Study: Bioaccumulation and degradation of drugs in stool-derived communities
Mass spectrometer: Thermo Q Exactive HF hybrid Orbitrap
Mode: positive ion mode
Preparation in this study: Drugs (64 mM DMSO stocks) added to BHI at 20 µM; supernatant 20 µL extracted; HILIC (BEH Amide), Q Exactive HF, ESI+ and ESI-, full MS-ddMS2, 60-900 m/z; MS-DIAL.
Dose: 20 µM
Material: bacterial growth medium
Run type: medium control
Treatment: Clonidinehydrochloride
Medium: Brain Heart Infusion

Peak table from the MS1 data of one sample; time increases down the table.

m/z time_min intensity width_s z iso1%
223.1442 1.33 1.4e6 10 1 16
170.1540 1.33 4.0e5 12 - -
168.0479 1.33 3.7e5 7 - -
181.1335 1.34 1.6e6 16 - -
316.1867 1.34 1.3e6 19 1 16
159.0917 1.34 4.7e5 7 - -
201.1234 1.35 1.7e6 10 - -
251.1027 1.35 8.6e5 8 - -
119.0898 1.35 3.9e5 30 - -
172.0969 1.36 6.6e5 17 - -
364.1849 1.36 5.1e5 9 - -
161.0921 1.36 2.7e6 6 1 7
292.1180 1.36 3.3e5 7 - -
86.0968 1.37 3.7e6 7 - -
184.0969 1.37 6.2e5 10 - -
180.0879 1.37 5.3e5 8 - -
102.0553 1.37 3.9e5 15 - -
223.1077 1.37 3.6e5 14 - -
288.1959 1.37 3.5e5 8 - -
115.0868 1.38 6.7e5 6 - -
143.0816 1.38 4.2e5 10 - -
124.0952 1.38 2.0e6 8 - -
201.1023 1.38 1.8e6 8 - -
190.1074 1.38 1.4e6 16 - -
249.0844 1.38 8.7e5 4 - -
169.1336 1.38 7.4e5 9 - -
125.1075 1.38 7.1e5 7 - -
257.1133 1.38 6.7e5 7 - -
253.1911 1.38 4.4e5 8 - -
252.1092 1.39 4.4e6 7 1 10
322.0486 1.39 1.5e6 6 1 12
197.0922 1.39 1.1e6 7 1 20
397.2448 1.39 8.1e5 7 - -
123.0939 1.39 4.6e5 2 - -
286.1762 1.39 4.2e5 19 - -
453.2709 1.39 3.6e5 18 - -
279.1339 1.39 3.4e5 8 - -
72.0813 1.40 2.0e6 50 - -
136.0619 1.40 9.2e5 8 - -
507.1175 1.40 6.8e5 4 1 29
268.1449 1.40 3.8e5 10 - -
255.1340 1.40 4.2e5 12 - -
363.0751 1.40 3.3e5 6 - -
269.1495 1.40 3.2e5 9 - -
88.1125 1.41 4.5e6 2 - -
316.1293 1.41 1.5e6 6 1 22
492.1179 1.41 9.6e5 5 1 22
273.1598 1.41 4.6e5 12 - -
338.3418 1.41 4.5e5 37 - -
254.1025 1.42 3.5e5 5 - -
125.0711 1.42 4.5e6 39 - -
413.2396 1.42 2.0e6 10 1 21
435.2216 1.42 1.7e6 8 1 21
246.1125 1.42 1.2e6 9 1 14
142.0976 1.42 9.5e5 7 - -
193.1336 1.42 9.4e5 11 - -
430.2668 1.42 6.5e5 11 - -
232.1190 1.42 4.3e5 18 - -
270.0949 1.42 3.9e5 22 - -
445.1807 1.42 3.9e5 6 - -
127.0615 1.44 7.3e5 3 - -
250.0589 1.44 7.1e5 7 - -
222.0874 1.45 5.6e5 8 - -
390.2023 1.45 4.7e5 8 1 28
565.5667 1.45 3.3e5 35 1 53
110.0352 1.45 9.1e5 7 - -
263.1504 1.45 4.7e5 18 - -
128.0820 1.46 2.8e6 7 1 7
215.1025 1.46 1.6e6 15 1 13
213.1002 1.46 7.2e5 7 - -
186.0761 1.46 6.0e5 14 - -
311.0738 1.46 4.8e5 9 - -
299.0325 1.46 4.3e5 7 - -
218.1024 1.47 4.5e6 5 1 9
200.0918 1.47 1.3e6 14 - -
312.0278 1.47 1.2e6 7 - -
248.1026 1.47 1.1e6 11 1 16
127.0616 1.47 7.5e5 4 - -
572.3081 1.47 6.3e5 12 - -
240.0843 1.47 6.1e5 4 - -
307.1501 1.47 5.1e5 11 - -
128.0455 1.47 3.9e5 7 - -
417.1414 1.47 3.7e5 4 - -
395.1596 1.47 5.6e5 4 - -
206.0459 1.48 1.7e6 8 - -
225.1598 1.48 9.6e5 12 - -
312.1344 1.49 1.9e6 11 - -
222.0198 1.49 7.8e5 8 - -
127.0391 1.50 1.1e6 9 - -
178.0976 1.51 1.2e6 10 1 13
287.1755 1.51 3.2e5 11 - -
181.0608 1.53 1.2e6 7 - -
122.0966 1.53 3.1e6 2 - -
154.0863 1.53 2.8e6 8 1 8
118.1229 1.53 1.6e6 7 1 8
142.1228 1.53 1.3e6 9 1 9
218.0847 1.53 8.1e5 9 - -
207.1242 1.53 6.8e5 35 - -
287.1637 1.53 6.4e5 5 - -
198.0874 1.53 6.2e5 7 - -
268.1487 1.53 3.8e5 7 - -
558.2926 1.53 3.7e5 9 - -
228.1959 1.54 3.6e5 31 - -
104.1073 1.55 3.8e6 6 1 5
72.0813 1.55 1.4e6 3 - -
130.0864 1.56 3.6e6 9 1 6
191.0486 1.56 3.0e6 6 1 7
267.1453 1.56 2.8e6 9 - -
145.0761 1.56 1.6e6 5 - -
181.0972 1.56 1.4e6 8 1 11
290.1534 1.56 1.1e6 7 1 18
332.2003 1.56 1.1e6 5 1 17
267.0775 1.56 9.9e5 10 1 15
426.1905 1.56 8.2e5 5 - -
150.0914 1.56 7.2e5 16 - -
229.1222 1.56 5.2e5 5 - -
61.2732 1.56 4.0e5 7 - -
202.1802 1.56 3.9e5 19 - -
428.1521 1.56 3.3e5 6 - -
230.0483 1.56 1.3e6 6 - -
71.0861 1.56 4.4e5 7 - -
151.1231 1.56 3.5e5 10 - -
134.0966 1.57 4.2e5 7 - -
305.1530 1.57 4.0e5 3 - -
154.0975 1.58 1.8e6 5 - -
61.0402 1.58 1.8e6 12 - -
98.0968 1.58 1.3e6 6 - -
130.1227 1.58 9.1e5 6 - -
89.1158 1.58 7.7e5 8 - -
366.1849 1.58 6.3e5 4 - -
256.1181 1.58 4.3e5 7 - -
237.1598 1.58 1.4e6 8 - -
227.1223 1.58 1.3e6 7 - -
101.1076 1.58 9.3e5 6 - -
225.1234 1.58 9.0e5 9 - -
185.0921 1.58 5.1e5 9 - -
224.9958 1.58 5.1e5 7 - -
273.1237 1.58 4.5e5 6 - -
215.9955 1.58 4.4e5 5 - -
373.2446 1.58 3.6e5 5 - -
433.1752 1.58 3.6e5 4 - -
138.1026 1.58 3.3e5 7 - -
174.0762 1.58 3.2e5 10 - -
121.0762 1.59 1.9e6 5 1 8
107.0705 1.59 9.9e5 97 - -
235.1078 1.59 3.5e5 7 - -
94.0655 1.60 3.8e6 5 1 7
319.1183 1.60 2.9e6 3 1 11
144.1020 1.60 8.7e5 10 - -
623.3399 1.60 7.1e5 7 - -
228.1343 1.60 5.7e5 7 - -
361.1732 1.60 4.2e5 3 - -
323.1239 1.60 3.3e5 6 - -
380.1500 1.60 1.1e6 4 1 21
271.1660 1.60 8.3e5 10 - -
350.1691 1.60 4.1e5 9 - -
148.0969 1.61 3.2e6 9 1 8
211.1077 1.61 1.7e6 3 1 11
136.0908 1.61 1.7e6 2 - -
257.1283 1.61 8.8e5 7 - -
417.0955 1.61 8.3e5 5 - -
259.1441 1.61 6.9e5 15 - -
250.1286 1.61 4.5e5 8 - -
136.0503 1.62 6.6e5 5 - -
439.2553 1.62 6.3e5 7 - -
204.0867 1.62 5.6e5 8 - -
236.1645 1.62 4.1e5 5 - -
423.1317 1.62 3.9e5 3 - -
645.3218 1.62 3.3e5 9 - -
141.1023 1.62 2.9e6 6 1 12
463.2414 1.62 1.8e6 4 1 22
284.1605 1.62 1.1e6 5 - -
88.0761 1.62 5.9e5 17 - -
192.1496 1.62 3.3e5 8 - -
202.1439 1.62 3.3e5 11 - -
140.0819 1.63 2.1e6 5 - -
195.1492 1.63 1.6e6 7 1 14
338.0797 1.63 1.6e6 5 1 16
315.1450 1.63 1.3e6 6 - -
570.3135 1.63 1.3e6 4 1 25
209.1285 1.63 1.1e6 8 - -
343.0587 1.63 1.0e6 5 - -
232.1445 1.63 8.7e5 7 1 17
374.1744 1.63 8.2e5 5 - -
235.9866 1.63 7.9e5 4 - -
360.2130 1.63 7.2e5 7 - -
239.1754 1.63 6.5e5 15 - -
384.0854 1.63 6.3e5 7 - -
275.1603 1.63 6.1e5 9 - -
265.1175 1.63 5.3e5 8 - -
345.2132 1.63 5.2e5 5 - -
316.1497 1.63 5.2e5 7 - -
457.2657 1.63 5.0e5 9 - -
70.0656 1.63 4.5e5 37 - -
374.2285 1.63 3.9e5 5 - -
449.2756 1.63 3.7e5 5 - -
315.1703 1.63 3.2e5 5 - -
507.2430 1.64 1.1e6 4 1 28
155.1179 1.64 7.7e5 4 - -
539.1800 1.64 7.5e5 5 - -
364.2229 1.64 6.6e5 3 - -
376.1868 1.64 6.4e5 4 - -
60.7828 1.64 6.2e5 4 - -
89.0601 1.64 5.6e5 65 - -
287.0695 1.64 5.5e5 5 - -
60.7838 1.64 4.7e5 5 - -
538.3237 1.64 4.3e5 4 - -
383.1674 1.64 4.0e5 4 - -
288.1917 1.64 3.3e5 3 - -
165.1023 1.65 1.3e6 6 - -
197.1285 1.65 1.2e6 6 - -
136.5075 1.65 6.3e5 3 - -
135.6183 1.65 5.7e5 4 - -
116.1072 1.65 5.2e5 9 - -
117.0660 1.65 4.5e5 6 - -
244.1183 1.65 4.1e5 9 - -
139.9634 1.65 3.6e5 14 - -
331.2242 1.65 3.5e5 4 - -
222.1125 1.65 4.1e6 6 1 14
227.1502 1.65 1.3e6 5 - -
277.0132 1.65 1.1e6 5 - -
119.0354 1.65 9.7e5 7 - -
230.1400 1.65 6.2e5 30 - -
188.1645 1.65 5.7e5 9 - -
224.0117 1.65 5.4e5 10 - -
103.0545 1.65 5.1e5 7 - -
354.1345 1.66 3.5e6 3 1 12
195.1129 1.66 2.0e6 4 - -
212.1282 1.66 1.2e6 10 - -
428.2142 1.66 1.1e6 3 1 19
340.1689 1.66 1.0e6 3 - -
171.1127 1.66 8.6e5 6 - -
179.1179 1.66 8.3e5 7 - -
115.0868 1.66 6.5e5 4 - -
285.1439 1.66 5.9e5 7 - -
158.0925 1.66 5.4e5 4 - -
352.1729 1.66 5.1e5 4 - -
149.0234 1.66 4.7e5 45 - -
293.1470 1.66 3.4e5 3 - -
450.1990 1.66 3.3e5 4 - -
217.1183 1.66 9.7e5 12 - -
281.0331 1.66 7.1e5 4 - -
541.1226 1.66 5.8e5 3 - -
99.0556 1.66 5.2e5 3 - -
536.3080 1.66 4.5e5 7 - -
97.0764 1.67 2.8e6 6 - -
169.0608 1.67 2.2e6 4 1 9
208.0694 1.67 4.0e5 2 - -
229.1183 1.68 2.3e6 7 - -
379.1725 1.68 2.2e6 2 1 23
81.0174 1.68 1.8e6 12 - -
258.1350 1.68 1.6e6 2 - -
241.0619 1.68 1.3e6 3 - -
245.0769 1.68 1.0e6 4 - -
113.1075 1.68 8.5e5 7 - -
195.1686 1.68 8.1e5 7 - -
175.1190 1.68 7.5e5 5 - -
189.1134 1.68 5.5e5 6 - -
253.1548 1.68 4.6e5 6 - -
381.0492 1.68 4.6e5 3 - -
415.1975 1.68 4.4e5 6 - -
119.0163 1.68 3.8e5 3 - -
168.0655 1.68 3.4e5 5 - -
257.0357 1.68 3.2e5 3 - -
484.0762 1.68 3.2e5 3 - -
345.0018 1.68 1.4e6 4 - -
175.0017 1.68 1.2e6 3 - -
215.1023 1.68 7.1e5 6 - -
264.1376 1.68 6.4e5 4 - -
377.1005 1.68 5.3e5 2 - -
302.1710 1.68 4.6e5 12 - -
147.1128 1.68 4.5e5 5 - -
194.0813 1.68 4.1e5 13 - -
96.0447 1.68 4.0e5 5 - -
543.0653 1.68 3.8e5 2 - -
273.0844 1.69 4.3e6 3 1 11
155.0815 1.69 2.5e6 6 - -
295.0665 1.69 1.4e6 3 - -
182.1037 1.69 9.9e5 3 - -
216.1018 1.69 5.8e5 3 - -
111.0555 1.70 3.2e6 15 - -
120.0558 1.70 3.0e6 4 - -
102.1029 1.70 2.9e6 4 - -
138.0429 1.70 2.8e6 4 - -
113.0348 1.70 2.1e6 4 - -
128.0819 1.70 1.2e6 4 - -
236.9706 1.70 1.2e6 3 - -
225.1597 1.70 9.7e5 5 - -
192.1594 1.70 9.4e5 7 - -
170.0924 1.70 8.4e5 4 - -
340.0227 1.70 6.6e5 4 - -
257.1497 1.70 6.3e5 4 - -
355.1182 1.70 4.3e5 2 - -
210.1348 1.70 4.2e5 2 - -
260.1856 1.70 4.1e5 4 - -
322.1256 1.70 3.4e5 2 - -
137.4965 1.70 3.2e5 2 - -
84.0812 1.70 4.0e6 3 - -
278.1135 1.70 2.7e6 4 1 17
118.1228 1.70 1.8e6 5 - -
213.1234 1.70 1.6e6 7 - -
170.0812 1.70 1.6e6 4 - -
259.0789 1.70 9.8e5 2 - -
486.1762 1.70 9.0e5 2 - -
277.9970 1.70 8.2e5 3 - -
274.2741 1.70 7.5e5 5 - -
297.1456 1.70 6.1e5 2 - -
612.3512 1.70 5.7e5 2 - -
185.1285 1.70 5.0e5 4 - -
221.1284 1.70 4.7e5 6 - -
230.1289 1.70 4.4e5 3 - -
95.0495 1.70 4.4e5 5 - -
435.0348 1.70 4.2e5 3 - -
195.1229 1.70 4.2e5 41 - -
243.1160 1.70 3.5e5 6 - -
146.0712 1.71 4.0e6 4 1 7
284.1393 1.71 2.5e6 4 - -
211.1441 1.71 1.1e6 10 - -
237.0966 1.71 8.8e5 3 - -
302.1136 1.71 7.4e5 4 - -
267.1703 1.71 6.8e5 8 - -
163.0601 1.71 6.5e5 3 - -
282.1545 1.71 6.0e5 2 - -
202.1226 1.71 5.9e5 55 - -
269.3382 1.71 5.4e5 3 - -
266.8781 1.71 5.2e5 3 - -
133.0609 1.71 4.6e5 3 - -
101.0343 1.71 4.2e5 2 - -
152.0706 1.71 3.7e5 3 - -
451.1609 1.71 3.3e5 2 - -
275.0529 1.71 3.2e5 2 - -
110.0203 1.72 4.3e6 18 - -
254.1232 1.72 2.1e6 3 - -
144.0808 1.72 2.1e6 3 1 17
458.0617 1.72 9.9e5 2 - -
130.1591 1.72 6.0e5 9 - -
566.0922 1.72 5.7e5 2 - -
163.0865 1.72 5.6e5 4 - -
193.0643 1.72 5.5e5 3 - -
161.1075 1.72 5.2e5 4 - -
150.0583 1.72 4.9e5 5 - -
346.1871 1.72 4.7e5 4 - -
89.5072 1.72 4.5e5 10 - -
178.0863 1.72 4.3e5 3 - -
67.0264 1.72 3.8e6 5 - -
229.0972 1.72 9.7e5 6 - -
467.1996 1.72 8.3e5 3 - -
213.1345 1.72 6.7e5 4 - -
87.0921 1.72 5.2e5 3 - -
128.1071 1.73 3.3e6 4 - -
368.0288 1.73 2.7e6 6 1 19
363.0498 1.73 2.3e6 5 1 19
60.0813 1.73 1.1e6 4 - -
350.1556 1.73 9.2e5 3 - -
319.1617 1.73 7.7e5 3 - -
145.0608 1.73 4.2e5 3 - -
222.0848 1.73 4.2e5 4 - -
178.0726 1.73 3.3e5 5 - -
522.1030 1.74 1.7e6 3 - -
589.1197 1.74 1.4e6 4 1 26
136.0756 1.74 1.1e6 3 - -
313.1618 1.74 1.1e6 3 - -
67.2761 1.74 6.2e5 5 - -
242.1177 1.74 3.7e5 2 - -
160.1081 1.74 1.9e6 4 - -
245.1283 1.74 9.6e5 4 - -
213.0868 1.74 9.6e5 3 - -
144.1132 1.74 6.4e5 9 - -
201.0870 1.75 1.3e6 3 - -
83.0608 1.76 4.4e6 6 - -
116.1435 1.76 2.3e6 18 - -
100.1124 1.76 2.2e6 5 - -
435.0823 1.76 1.9e6 3 - -
268.1309 1.76 1.1e6 5 - -
195.1605 1.76 9.3e5 4 - -
296.0328 1.76 8.3e5 6 - -
186.1237 1.76 7.7e5 4 - -
156.1383 1.76 5.7e5 6 - -
67.2771 1.76 5.3e5 3 - -
265.1909 1.76 4.7e5 4 - -
230.1440 1.76 3.8e6 3 - -
158.0270 1.76 1.4e6 26 - -
261.1444 1.76 1.1e6 6 - -
635.1613 1.76 6.5e5 2 - -
309.2284 1.76 6.3e5 3 - -
111.0204 1.76 5.5e5 7 - -
113.7257 1.77 1.7e6 3 - -
116.0731 1.77 1.5e6 3 - -
440.1088 1.77 1.4e6 2 - -
136.0482 1.77 1.1e6 3 - -
255.0174 1.77 9.1e5 4 - -
100.0872 1.77 6.9e5 2 - -
92.0372 1.77 4.5e5 7 - -
169.0972 1.77 4.4e5 6 - -
104.0706 1.78 1.4e6 4 - -
327.0500 1.78 9.8e5 3 - -
269.1860 1.78 9.3e5 4 - -
141.0005 1.79 1.0e6 24 - -
127.0868 1.79 9.1e5 6 - -
89.5072 1.79 5.5e5 6 - -
